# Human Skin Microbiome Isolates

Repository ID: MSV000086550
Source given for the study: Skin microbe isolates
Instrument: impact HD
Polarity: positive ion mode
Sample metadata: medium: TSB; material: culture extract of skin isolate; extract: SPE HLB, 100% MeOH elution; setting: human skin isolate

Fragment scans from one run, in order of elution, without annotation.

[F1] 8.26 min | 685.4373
| Product m/z | Height |
| ----- | ----- |
| 685.438 | 100 |

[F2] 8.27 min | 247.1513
| Product m/z | Height |
| ----- | ----- |
| 65.998 | 2 |
| 83.028 | 4 |
| 107.032 | 10 |
| 120.052 | 3 |
| 124.060 | 100 |
| 125.062 | 3 |
| 148.063 | 31 |
| 165.091 | 11 |
| 166.096 | 2 |
| 189.090 | 2 |

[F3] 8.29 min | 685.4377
| Product m/z | Height |
| ----- | ----- |
| 685.437 | 100 |

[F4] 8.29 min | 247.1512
| Product m/z | Height |
| ----- | ----- |
| 83.028 | 7 |
| 107.031 | 10 |
| 124.060 | 100 |
| 125.064 | 7 |
| 148.063 | 25 |
| 149.065 | 2 |
| 165.090 | 8 |
| 189.094 | 5 |

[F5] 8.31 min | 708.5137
| Product m/z | Height |
| ----- | ----- |
| 439.196 | 16 |
| 495.263 | 96 |
| 496.264 | 30 |
| 551.326 | 99 |
| 552.328 | 52 |
| 607.392 | 100 |
| 608.399 | 42 |
| 663.456 | 58 |
| 664.457 | 37 |
| 665.465 | 10 |

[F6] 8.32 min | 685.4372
| Product m/z | Height |
| ----- | ----- |
| 685.437 | 100 |

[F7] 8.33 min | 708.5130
| Product m/z | Height |
| ----- | ----- |
| 439.198 | 15 |
| 495.262 | 100 |
| 496.270 | 34 |
| 551.329 | 95 |
| 552.333 | 42 |
| 607.391 | 68 |
| 608.396 | 31 |
| 663.454 | 57 |
| 664.456 | 24 |
| 665.464 | 9 |

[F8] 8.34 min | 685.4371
| Product m/z | Height |
| ----- | ----- |
| 685.437 | 100 |

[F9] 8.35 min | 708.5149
| Product m/z | Height |
| ----- | ----- |
| 439.196 | 18 |
| 495.262 | 85 |
| 496.265 | 27 |
| 551.327 | 100 |
| 552.332 | 37 |
| 607.391 | 90 |
| 608.393 | 43 |
| 609.402 | 9 |
| 663.453 | 65 |
| 664.457 | 33 |

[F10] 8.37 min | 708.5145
| Product m/z | Height |
| ----- | ----- |
| 439.199 | 16 |
| 495.263 | 88 |
| 496.265 | 27 |
| 551.325 | 100 |
| 552.329 | 29 |
| 607.390 | 87 |
| 608.392 | 32 |
| 609.400 | 11 |
| 663.454 | 58 |
| 664.464 | 31 |

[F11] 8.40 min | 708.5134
| Product m/z | Height |
| ----- | ----- |
| 439.198 | 16 |
| 495.262 | 100 |
| 496.266 | 30 |
| 551.327 | 99 |
| 552.330 | 41 |
| 607.391 | 85 |
| 608.392 | 39 |
| 609.397 | 9 |
| 663.455 | 70 |
| 664.457 | 41 |

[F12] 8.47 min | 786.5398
| Product m/z | Height |
| ----- | ----- |
| 105.040 | 34 |
| 122.069 | 36 |
| 124.060 | 100 |
| 125.061 | 14 |
| 495.262 | 31 |
| 551.328 | 36 |
| 552.329 | 22 |
| 607.392 | 35 |
| 663.458 | 25 |
| 664.459 | 20 |

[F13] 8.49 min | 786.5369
| Product m/z | Height |
| ----- | ----- |
| 105.040 | 24 |
| 122.069 | 42 |
| 124.060 | 100 |
| 495.263 | 30 |
| 551.326 | 35 |
| 552.330 | 11 |
| 607.393 | 40 |
| 608.396 | 24 |
| 663.455 | 22 |
| 664.460 | 15 |

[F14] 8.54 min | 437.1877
| Product m/z | Height |
| ----- | ----- |
| 90.946 | 11 |
| 193.066 | 5 |
| 229.139 | 6 |
| 435.213 | 7 |
| 437.188 | 100 |

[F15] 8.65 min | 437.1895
| Product m/z | Height |
| ----- | ----- |
| 90.945 | 12 |
| 162.976 | 6 |
| 183.128 | 6 |
| 226.935 | 5 |
| 437.187 | 100 |

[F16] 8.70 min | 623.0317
| Product m/z | Height |
| ----- | ----- |
| 331.944 | 15 |
| 393.962 | 26 |
| 415.967 | 16 |
| 455.984 | 22 |
| 475.989 | 24 |
| 477.986 | 43 |
| 540.004 | 99 |
| 541.005 | 15 |
| 558.015 | 44 |
| 623.031 | 100 |

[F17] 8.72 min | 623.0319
| Product m/z | Height |
| ----- | ----- |
| 351.952 | 13 |
| 393.964 | 28 |
| 413.971 | 23 |
| 415.972 | 17 |
| 455.979 | 26 |
| 475.991 | 27 |
| 477.989 | 51 |
| 540.003 | 97 |
| 558.013 | 42 |
| 623.031 | 100 |

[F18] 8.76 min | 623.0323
| Product m/z | Height |
| ----- | ----- |
| 331.945 | 23 |
| 393.966 | 19 |
| 413.972 | 14 |
| 415.966 | 16 |
| 475.988 | 26 |
| 477.986 | 42 |
| 478.984 | 12 |
| 540.002 | 92 |
| 558.015 | 26 |
| 623.031 | 100 |

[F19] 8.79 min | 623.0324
| Product m/z | Height |
| ----- | ----- |
| 393.960 | 17 |
| 413.972 | 15 |
| 415.966 | 14 |
| 455.984 | 21 |
| 475.990 | 25 |
| 477.986 | 39 |
| 540.003 | 92 |
| 541.001 | 13 |
| 558.015 | 23 |
| 623.031 | 100 |

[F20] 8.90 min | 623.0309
| Product m/z | Height |
| ----- | ----- |
| 331.940 | 12 |
| 393.966 | 23 |
| 413.973 | 11 |
| 455.984 | 16 |
| 475.987 | 21 |
| 477.984 | 31 |
| 540.004 | 100 |
| 541.010 | 10 |
| 558.013 | 36 |
| 623.033 | 90 |

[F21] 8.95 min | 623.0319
| Product m/z | Height |
| ----- | ----- |
| 331.941 | 14 |
| 393.961 | 20 |
| 413.969 | 13 |
| 415.964 | 17 |
| 455.981 | 31 |
| 475.990 | 18 |
| 477.981 | 39 |
| 540.003 | 100 |
| 558.016 | 28 |
| 623.033 | 99 |

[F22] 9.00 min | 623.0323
| Product m/z | Height |
| ----- | ----- |
| 331.944 | 14 |
| 393.966 | 18 |
| 413.973 | 11 |
| 415.971 | 12 |
| 455.983 | 16 |
| 475.992 | 17 |
| 477.986 | 38 |
| 540.004 | 100 |
| 558.018 | 29 |
| 623.030 | 97 |

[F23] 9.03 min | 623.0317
| Product m/z | Height |
| ----- | ----- |
| 331.948 | 13 |
| 393.964 | 15 |
| 413.971 | 14 |
| 415.969 | 12 |
| 455.984 | 18 |
| 475.992 | 24 |
| 477.986 | 42 |
| 540.005 | 100 |
| 558.018 | 31 |
| 623.031 | 97 |

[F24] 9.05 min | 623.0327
| Product m/z | Height |
| ----- | ----- |
| 393.963 | 23 |
| 413.971 | 16 |
| 415.967 | 10 |
| 455.981 | 14 |
| 475.992 | 15 |
| 477.983 | 33 |
| 540.003 | 100 |
| 541.008 | 10 |
| 558.015 | 31 |
| 623.032 | 97 |

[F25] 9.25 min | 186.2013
| Product m/z | Height |
| ----- | ----- |
| 74.062 | 26 |
| 162.971 | 6 |
| 184.074 | 11 |
| 186.201 | 100 |

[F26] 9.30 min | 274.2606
| Product m/z | Height |
| ----- | ----- |
| 70.029 | 7 |
| 88.045 | 9 |
| 102.060 | 6 |
| 106.056 | 18 |
| 230.224 | 5 |
| 256.250 | 39 |
| 257.251 | 5 |
| 274.260 | 100 |

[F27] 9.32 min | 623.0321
| Product m/z | Height |
| ----- | ----- |
| 331.944 | 11 |
| 393.963 | 21 |
| 413.971 | 15 |
| 415.968 | 12 |
| 455.984 | 17 |
| 475.991 | 21 |
| 477.986 | 37 |
| 540.005 | 100 |
| 558.016 | 34 |
| 623.031 | 81 |

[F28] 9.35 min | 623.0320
| Product m/z | Height |
| ----- | ----- |
| 331.943 | 15 |
| 393.964 | 23 |
| 413.971 | 14 |
| 415.966 | 12 |
| 455.983 | 21 |
| 475.990 | 23 |
| 477.986 | 39 |
| 540.003 | 100 |
| 558.015 | 30 |
| 623.032 | 90 |

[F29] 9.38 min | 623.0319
| Product m/z | Height |
| ----- | ----- |
| 331.944 | 13 |
| 393.963 | 26 |
| 413.970 | 15 |
| 415.966 | 15 |
| 455.983 | 20 |
| 475.989 | 22 |
| 477.986 | 38 |
| 540.004 | 100 |
| 558.015 | 34 |
| 623.031 | 93 |

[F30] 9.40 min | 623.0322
| Product m/z | Height |
| ----- | ----- |
| 331.944 | 12 |
| 393.964 | 22 |
| 413.970 | 14 |
| 415.965 | 14 |
| 455.983 | 17 |
| 475.989 | 22 |
| 477.985 | 39 |
| 540.004 | 100 |
| 558.015 | 32 |
| 623.031 | 80 |

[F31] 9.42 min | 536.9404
| Product m/z | Height |
| ----- | ----- |
| 70.030 | 27 |
| 84.048 | 21 |
| 120.054 | 29 |
| 129.076 | 42 |
| 136.051 | 21 |
| 169.112 | 31 |
| 197.108 | 17 |
| 226.138 | 24 |
| 263.124 | 100 |
| 264.128 | 23 |

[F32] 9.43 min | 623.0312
| Product m/z | Height |
| ----- | ----- |
| 331.944 | 13 |
| 393.964 | 26 |
| 413.971 | 13 |
| 415.967 | 14 |
| 455.984 | 20 |
| 475.990 | 24 |
| 477.986 | 41 |
| 540.005 | 100 |
| 558.016 | 37 |
| 623.031 | 92 |

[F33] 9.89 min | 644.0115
| Product m/z | Height |
| ----- | ----- |
| 70.030 | 7 |
| 110.043 | 5 |
| 115.060 | 8 |
| 129.076 | 7 |
| 155.059 | 7 |
| 171.056 | 6 |
| 212.127 | 5 |
| 325.153 | 5 |
| 622.036 | 14 |
| 644.013 | 100 |

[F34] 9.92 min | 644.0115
| Product m/z | Height |
| ----- | ----- |
| 86.027 | 6 |
| 129.078 | 7 |
| 130.022 | 6 |
| 197.980 | 6 |
| 302.920 | 8 |
| 622.028 | 11 |
| 644.010 | 100 |

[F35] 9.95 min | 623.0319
| Product m/z | Height |
| ----- | ----- |
| 331.944 | 10 |
| 393.964 | 20 |
| 413.970 | 14 |
| 415.966 | 12 |
| 455.983 | 19 |
| 475.988 | 21 |
| 477.984 | 35 |
| 540.004 | 100 |
| 558.015 | 31 |
| 623.031 | 88 |

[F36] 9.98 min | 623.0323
| Product m/z | Height |
| ----- | ----- |
| 331.944 | 13 |
| 393.963 | 23 |
| 413.970 | 13 |
| 415.965 | 13 |
| 455.982 | 20 |
| 475.990 | 22 |
| 477.985 | 39 |
| 540.004 | 100 |
| 558.014 | 35 |
| 623.032 | 96 |

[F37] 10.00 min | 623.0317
| Product m/z | Height |
| ----- | ----- |
| 331.944 | 10 |
| 393.963 | 21 |
| 413.969 | 14 |
| 415.966 | 14 |
| 455.983 | 21 |
| 475.991 | 21 |
| 477.985 | 37 |
| 540.004 | 100 |
| 558.015 | 32 |
| 623.032 | 96 |
